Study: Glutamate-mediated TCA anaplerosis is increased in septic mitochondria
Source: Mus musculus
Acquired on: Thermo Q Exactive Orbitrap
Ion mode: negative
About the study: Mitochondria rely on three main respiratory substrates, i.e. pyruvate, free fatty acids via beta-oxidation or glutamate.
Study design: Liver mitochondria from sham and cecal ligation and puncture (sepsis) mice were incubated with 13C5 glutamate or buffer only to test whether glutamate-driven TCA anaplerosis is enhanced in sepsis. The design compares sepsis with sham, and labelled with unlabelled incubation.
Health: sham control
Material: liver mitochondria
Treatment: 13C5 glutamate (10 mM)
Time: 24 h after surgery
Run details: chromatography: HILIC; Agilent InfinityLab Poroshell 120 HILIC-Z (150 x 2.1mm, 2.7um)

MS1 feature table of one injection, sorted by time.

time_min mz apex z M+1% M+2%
34.83 529.040 6.3e5 1 24 -
34.84 447.036 2.0e6 1 19 12
34.84 611.042 2.8e5 1 33 14
34.85 365.033 2.8e6 1 10 13
34.85 433.021 4.9e5 1 17 -
34.85 671.050 2.2e5 1 43 25
34.85 509.042 2.1e5 1 26 -
34.86 173.031 3.1e5 1 14 20
34.86 176.982 2.3e5 - - -
34.86 229.058 2.0e5 1 23 15
34.87 343.038 1.8e6 1 21 25
34.87 187.010 1.4e6 1 5 2
34.87 351.017 4.3e5 1 10 16
34.87 174.002 4.2e5 - - -
34.87 159.015 3.3e5 1 12 60
34.87 157.036 3.0e5 1 11 -
34.88 507.045 8.5e5 1 31 5
34.88 425.042 5.7e5 1 29 26
34.88 284.030 4.5e5 1 25 14
34.88 301.028 4.5e5 1 22 22
34.88 589.048 4.2e5 1 34 25
34.88 329.023 2.2e5 1 30 35
34.89 269.014 4.6e5 1 6 -
34.89 523.023 2.3e5 - - -
34.90 441.020 3.1e5 1 17 16
34.91 202.028 2.8e6 1 2 -
34.91 359.016 6.0e5 - - -
34.95 189.009 4.2e5 1 7 -
34.96 374.993 2.1e5 1 14 -
34.99 299.007 1.5e6 1 9 2
34.99 202.988 6.8e5 1 7 -
34.99 463.014 3.1e5 - - -
34.99 220.997 2.5e5 - - -
35.00 381.011 6.3e5 1 13 -
35.00 231.979 2.8e5 - - -
35.01 189.980 3.2e5 - - -
35.13 115.921 1.9e6 - - -
35.13 234.977 1.6e6 - - -
35.13 236.972 6.0e5 - - -
35.13 100.934 3.4e5 - - -
35.28 156.013 6.3e5 - - -
35.52 115.921 1.4e6 - - -
35.65 115.921 1.4e6 - - -
35.65 116.929 5.4e5 - - -
35.75 115.921 1.3e6 - - -
35.98 115.921 1.2e6 - - -
